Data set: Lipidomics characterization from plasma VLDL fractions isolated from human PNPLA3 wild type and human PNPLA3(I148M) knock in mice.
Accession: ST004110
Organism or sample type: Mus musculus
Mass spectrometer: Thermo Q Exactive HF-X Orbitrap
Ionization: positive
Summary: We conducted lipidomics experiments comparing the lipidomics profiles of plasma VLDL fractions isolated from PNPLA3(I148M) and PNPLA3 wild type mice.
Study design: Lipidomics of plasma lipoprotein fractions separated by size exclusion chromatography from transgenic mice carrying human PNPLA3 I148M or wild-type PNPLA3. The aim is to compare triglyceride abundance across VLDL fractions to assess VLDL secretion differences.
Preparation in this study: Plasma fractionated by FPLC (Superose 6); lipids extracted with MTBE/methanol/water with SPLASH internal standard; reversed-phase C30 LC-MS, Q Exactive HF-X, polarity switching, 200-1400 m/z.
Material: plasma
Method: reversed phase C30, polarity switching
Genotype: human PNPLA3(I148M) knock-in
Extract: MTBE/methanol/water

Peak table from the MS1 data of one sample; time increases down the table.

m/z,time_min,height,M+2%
453.3983,22.56,1.6e5,-
1100.0954,22.56,1.5e5,-
407.3347,22.56,1.5e5,-
350.2665,22.57,4.0e5,-
994.0732,22.57,3.0e5,-
210.0850,22.57,2.0e5,-
213.0869,22.57,1.9e5,-
565.5375,22.57,1.8e5,-
1182.1846,22.57,1.7e5,-
212.1758,22.57,1.7e5,-
209.1649,22.57,1.6e5,-
731.7215,22.57,1.5e5,-
221.1758,22.57,1.4e5,-
243.1567,22.57,1.4e5,-
376.3188,22.59,4.8e5,-
328.2541,22.59,3.9e5,-
392.3136,22.59,3.7e5,-
785.6895,22.59,3.1e5,-
337.1046,22.59,3.1e5,-
739.5758,22.59,2.7e5,-
1049.1330,22.59,2.7e5,-
344.1763,22.59,2.6e5,-
437.1935,22.59,2.1e5,-
801.8182,22.59,1.7e5,-
705.5910,22.59,1.6e5,-
255.1450,22.59,1.6e5,-
341.1571,22.59,1.5e5,-
294.9389,22.59,1.5e5,-
966.0419,22.60,2.8e5,-
267.1568,22.60,2.0e5,-
204.1596,22.60,1.9e5,-
228.1456,22.60,1.8e5,-
876.7595,22.60,1.5e5,-
786.6862,22.62,4.2e5,-
233.0786,22.62,2.7e5,-
770.6908,22.62,2.4e5,-
248.1869,22.62,1.9e5,-
989.8622,22.62,1.8e5,-
255.2180,22.62,1.7e5,-
252.1812,22.62,1.4e5,-
722.5897,22.63,4.1e5,-
759.6732,22.63,3.5e5,-
299.1098,22.63,3.1e5,-
266.1729,22.63,2.9e5,-
207.0853,22.63,2.9e5,-
941.8722,22.63,2.8e5,-
255.0854,22.63,2.7e5,-
221.1013,22.63,2.1e5,-
237.1335,22.63,2.1e5,-
335.9783,22.63,1.6e5,-
775.6958,22.63,1.6e5,-
257.1362,22.63,1.4e5,-
355.2817,22.65,6.8e5,-
215.1255,22.65,5.6e5,-
679.5760,22.65,5.1e5,-
406.3292,22.65,3.5e5,-
443.1832,22.65,2.8e5,-
946.8812,22.65,2.6e5,-
551.2409,22.65,2.4e5,-
443.3344,22.65,2.2e5,-
483.2720,22.65,2.1e5,-
406.2932,22.65,2.1e5,-
765.7203,22.65,2.1e5,-
876.8401,22.65,1.9e5,-
1056.0434,22.65,1.9e5,-
281.1597,22.65,1.7e5,-
279.1441,22.65,1.7e5,-
740.7020,22.65,1.6e5,-
413.2663,22.66,3.7e5,-
341.2663,22.66,2.7e5,-
315.1778,22.66,2.3e5,-
766.7188,22.66,2.2e5,-
859.7620,22.66,2.0e5,-
829.8484,22.66,1.7e5,-
231.1201,22.66,1.7e5,-
329.1936,22.66,1.5e5,-
920.8649,22.69,3.8e5,-
829.7992,22.69,2.6e5,-
510.4050,22.71,2.9e5,-
207.1493,22.71,2.0e5,-
327.0080,22.71,2.0e5,-
914.8552,22.72,5.2e5,-
310.3104,22.72,2.0e5,-
730.6566,22.72,1.9e5,-
1013.9958,22.72,1.7e5,-
681.4844,22.74,7.5e5,-
481.4438,22.74,4.4e5,-
591.5680,22.74,3.2e5,-
494.4774,22.74,2.9e5,-
327.3033,22.74,2.8e5,-
371.3156,22.74,2.8e5,-
717.7255,22.74,2.5e5,-
582.5644,22.74,2.2e5,-
261.0659,22.74,2.1e5,-
244.1405,22.74,2.0e5,-
204.1242,22.74,1.8e5,-
273.2576,22.75,7.8e5,-
201.1640,22.75,6.6e5,-
261.2576,22.75,6.3e5,-
313.2886,22.75,6.0e5,-
205.1952,22.75,5.0e5,-
245.2264,22.75,5.0e5,-
509.4752,22.75,4.2e5,-
285.2575,22.75,4.0e5,-
299.2732,22.75,3.9e5,-
203.1391,22.75,3.8e5,-
537.5060,22.75,3.3e5,-
294.1552,22.75,2.6e5,-
255.2110,22.75,2.4e5,-
432.2805,22.75,2.1e5,-
542.4270,22.75,2.1e5,-
404.3317,22.75,2.1e5,-
208.1697,22.75,1.9e5,-
621.6000,22.75,1.7e5,-
377.3261,22.77,7.9e5,-
217.1951,22.77,7.8e5,-
700.6068,22.77,7.1e5,-
723.5123,22.77,4.7e5,-
658.6519,22.77,4.6e5,-
300.2017,22.77,4.0e5,-
773.7871,22.77,3.1e5,-
450.3368,22.77,2.8e5,-
235.2421,22.77,2.6e5,-
207.2108,22.77,2.6e5,-
213.0869,22.77,2.6e5,-
255.2179,22.77,2.5e5,-
279.1586,22.77,2.5e5,-
703.6896,22.77,2.5e5,-
554.5335,22.77,2.4e5,-
649.6320,22.77,2.3e5,-
452.3583,22.77,2.2e5,-
261.1962,22.77,2.2e5,-
291.2539,22.77,2.1e5,-
400.3212,22.77,2.0e5,-
355.3686,22.77,1.9e5,-
1025.9888,22.77,1.8e5,-
293.2335,22.78,6.5e5,-
673.5899,22.78,4.2e5,-
638.6276,22.78,3.9e5,-
739.6715,22.78,3.6e5,-
290.2339,22.78,3.3e5,-
369.2257,22.78,3.1e5,-
674.6209,22.78,2.8e5,-
361.0337,22.78,2.8e5,-
214.1802,22.78,2.7e5,-
384.3473,22.78,2.5e5,-
217.1199,22.78,2.5e5,-
228.1896,22.78,2.5e5,-
277.2020,22.78,2.3e5,-
364.3056,22.78,2.3e5,-
306.3004,22.78,2.3e5,-
658.5108,22.78,2.3e5,-
700.6381,22.78,2.2e5,-
321.2644,22.78,2.1e5,-
447.3458,22.78,1.7e5,-
256.1543,22.78,1.7e5,-
474.3906,22.79,6.1e5,-
419.3157,22.79,4.9e5,-
729.6573,22.79,4.3e5,-
420.3322,22.79,3.9e5,-
1043.0293,22.79,3.8e5,-
338.2175,22.79,3.7e5,-
533.5413,22.79,3.1e5,-
222.1714,22.79,3.0e5,-
307.2490,22.79,3.0e5,-
619.5976,22.79,3.0e5,-
577.5701,22.79,2.5e5,-
438.3362,22.79,2.4e5,-
211.0965,22.79,2.4e5,-
211.1694,22.79,2.3e5,-
286.2377,22.79,2.3e5,-
722.7216,22.79,2.3e5,-
549.4818,22.79,2.2e5,-
225.2074,22.79,2.0e5,-
466.3768,22.79,1.8e5,-
304.2494,22.81,5.7e5,-
1070.0573,22.81,5.3e5,-
521.5057,22.81,4.9e5,-
1098.0888,22.81,4.6e5,-
278.2689,22.81,4.5e5,-
261.2424,22.81,4.2e5,-
684.6122,22.81,4.2e5,-
332.1492,22.81,4.0e5,-
565.5572,22.81,3.8e5,-
894.8491,22.81,3.4e5,-
477.4785,22.81,2.9e5,-
556.4427,22.81,2.6e5,-
667.6627,22.81,2.6e5,-
329.2449,22.81,2.4e5,-
446.3425,22.81,2.3e5,-
329.0053,22.81,2.2e5,-
987.9097,22.81,2.2e5,-
225.1962,22.81,1.8e5,-
960.8965,22.82,7.2e5,36
1128.1256,22.82,2.1e5,-
791.6901,22.82,2.0e5,-
645.6656,22.82,1.8e5,-
381.3407,22.84,1.9e5,-
946.8816,22.86,2.6e5,-
304.1212,22.86,1.8e5,-
335.9784,22.86,1.6e5,-
875.7562,22.87,2.7e5,-
313.1620,22.87,2.2e5,-
294.9389,22.87,1.9e5,-
694.6903,22.87,1.9e5,-
992.9024,22.88,4.7e5,-
413.2662,22.88,4.4e5,-
337.1045,22.88,3.9e5,-
337.2345,22.88,2.1e5,-
726.6116,22.88,1.9e5,-
765.7203,22.88,1.9e5,-
437.1936,22.88,1.8e5,-
268.1400,22.90,1.8e5,-
1040.0463,22.90,1.5e5,-
230.1243,22.90,1.5e5,-
801.8181,22.90,1.4e5,-
748.5250,22.91,3.0e5,-
279.1440,22.91,1.9e5,-
409.1981,22.91,1.5e5,-
440.3857,22.91,1.5e5,-
212.1395,22.91,1.4e5,-
396.3562,22.91,1.4e5,-
771.6724,22.93,2.2e5,-
859.7624,22.93,2.0e5,-
281.1594,22.93,1.7e5,-
320.2560,22.93,1.6e5,-
1096.1104,22.94,1.5e5,-
600.4688,22.94,1.5e5,-
319.1726,22.96,4.1e5,-
547.2891,22.96,2.1e5,-
337.1604,22.96,1.6e5,-
535.5026,22.96,1.6e5,-
775.6951,22.96,1.5e5,-
878.8543,22.97,3.2e5,-
752.5216,22.97,2.9e5,-
392.2880,22.97,2.2e5,-
420.3322,22.97,2.1e5,-
393.3327,22.99,3.7e5,-
409.2550,22.99,3.6e5,-
386.3784,22.99,2.3e5,-
714.6595,22.99,1.6e5,-
937.0066,23.00,3.6e5,-
967.8839,23.01,6.4e5,-
966.8866,23.01,4.6e5,-
397.3831,23.01,2.7e5,-
365.1360,23.01,2.4e5,-
373.1834,23.01,1.9e5,-
310.1123,23.01,1.8e5,-
908.8646,23.05,5.7e5,-
1183.1877,23.05,2.0e5,-
1013.9962,23.05,2.0e5,-
210.0851,23.05,1.7e5,-
258.1563,23.05,1.5e5,-
829.7994,23.06,2.3e5,-
852.8391,23.06,2.2e5,-
343.2243,23.06,2.0e5,-
969.8971,23.06,1.9e5,-
278.1603,23.06,1.5e5,-
254.1611,23.06,1.4e5,-
207.1493,23.08,2.1e5,-
267.1436,23.08,1.8e5,-
381.3407,23.08,1.8e5,-
245.1362,23.08,1.6e5,-
876.7596,23.08,1.4e5,-
970.9172,23.09,2.5e5,-
923.8409,23.09,1.9e5,-
297.1671,23.09,1.9e5,-
325.1985,23.09,1.6e5,-
325.2597,23.09,1.6e5,-
453.3982,23.09,1.5e5,-
310.2352,23.11,7.0e5,-
1182.1841,23.11,1.7e5,-
279.1577,23.11,1.6e5,-
694.6906,23.11,1.6e5,-
407.3349,23.11,1.6e5,-
483.2723,23.12,2.4e5,-
722.7217,23.12,1.9e5,-
214.1803,23.12,1.9e5,-
1105.1931,23.12,1.8e5,-
337.1606,23.12,1.6e5,-
499.4040,23.12,1.5e5,-
357.1520,23.12,1.5e5,-
213.1711,23.12,1.5e5,-
293.1722,23.12,1.4e5,-
1021.1026,23.14,4.7e5,-
1068.0772,23.14,2.2e5,-
444.3238,23.14,1.9e5,-
212.1758,23.14,1.6e5,-
341.1117,23.15,2.6e5,-
1014.9996,23.15,2.0e5,-
1078.1668,23.15,2.0e5,-
309.2035,23.15,1.7e5,-
619.6000,23.16,2.9e5,-
248.1242,23.16,2.1e5,-
258.1562,23.16,1.9e5,-
286.2377,23.16,1.8e5,-
204.1241,23.16,1.6e5,-
494.4774,23.16,1.6e5,-
668.6182,23.18,2.0e5,-
251.1253,23.18,1.6e5,-
209.1649,23.18,1.4e5,-
908.9743,23.20,2.3e5,-
522.5090,23.20,1.9e5,-
1056.0446,23.20,1.4e5,-
385.2927,23.21,1.7e5,-
897.8259,23.23,2.9e5,-
212.1587,23.23,1.4e5,-
964.9119,23.24,2.9e5,-
1077.1623,23.24,2.1e5,-
311.2559,23.24,1.9e5,-
261.1962,23.24,1.8e5,-
1084.0746,23.24,1.7e5,-
271.1765,23.24,1.6e5,-
1071.0610,23.25,4.9e5,-
432.2807,23.25,2.0e5,-
212.1758,23.25,1.8e5,-
430.3644,23.25,1.6e5,-
257.1361,23.25,1.6e5,-
278.1601,23.25,1.6e5,-
995.0742,23.25,1.6e5,-
343.2458,23.25,1.5e5,-
304.1212,23.25,1.5e5,-
785.6891,23.27,3.6e5,-
341.2299,23.27,1.8e5,-
323.1825,23.27,1.7e5,-
496.3849,23.27,1.7e5,-
301.1263,23.29,2.2e5,-
740.7019,23.29,1.9e5,-
327.1778,23.29,1.9e5,-
466.3761,23.29,1.8e5,-
990.8659,23.29,1.8e5,-
356.2854,23.29,1.7e5,-
240.1531,23.29,1.5e5,-
600.4688,23.29,1.4e5,-
447.3446,23.32,1.7e5,-
1096.1096,23.32,1.7e5,-
337.1602,23.32,1.6e5,-
263.1117,23.32,1.5e5,-
920.8947,23.33,2.1e5,-
918.8866,23.34,7.6e5,-
376.3187,23.34,5.3e5,-
437.1935,23.34,2.6e5,-
765.7202,23.34,2.5e5,-
593.5890,23.34,2.3e5,-
757.6934,23.34,1.9e5,-
213.1711,23.34,1.9e5,-
469.3937,23.34,1.8e5,-
524.3676,23.34,1.7e5,-
249.1332,23.34,1.5e5,-
310.1123,23.34,1.5e5,-
993.0708,23.36,4.5e5,-
210.0986,23.36,1.8e5,-
577.5697,23.36,1.6e5,-
278.2690,23.36,1.6e5,-
1012.0146,23.36,1.5e5,-
288.1303,23.36,1.4e5,-
573.9008,23.37,2.5e5,-
339.1774,23.37,1.9e5,-
245.1362,23.37,1.7e5,-
409.3122,23.39,4.4e5,-
340.3323,23.39,2.1e5,-
743.6781,23.39,2.0e5,-
224.9406,23.39,1.8e5,-
407.3346,23.39,1.7e5,-
321.2644,23.39,1.7e5,-
204.1240,23.39,1.6e5,-
228.1457,23.39,1.6e5,-
251.1253,23.39,1.6e5,-
1078.1660,23.40,1.6e5,-
224.1501,23.40,1.6e5,-
561.5719,23.40,1.5e5,-
1127.1246,23.42,3.3e5,-
962.9124,23.42,1.9e5,-
773.7874,23.42,1.7e5,-
378.3211,23.43,1.6e5,-
304.1212,23.45,1.7e5,-
335.2190,23.45,1.4e5,-
243.1704,23.46,1.6e5,-
475.3937,23.46,1.6e5,-
205.0748,23.46,1.5e5,-
830.7102,23.46,1.5e5,-
281.1221,23.48,3.9e5,-
740.7019,23.48,2.0e5,-
277.2021,23.48,1.8e5,-
294.1552,23.48,1.8e5,-
1105.1942,23.48,1.8e5,-
250.1297,23.48,1.7e5,-
257.1361,23.48,1.7e5,-
291.2539,23.48,1.7e5,-
440.3140,23.48,1.6e5,-
1128.1261,23.48,1.5e5,-
210.0850,23.48,1.5e5,-
972.9332,23.49,2.0e5,-
272.1856,23.49,1.9e5,-
859.7617,23.49,1.9e5,-
240.1454,23.49,1.8e5,-
1040.0466,23.49,1.7e5,-
494.4776,23.49,1.6e5,-
757.7917,23.49,1.4e5,-
276.1068,23.51,4.2e5,-
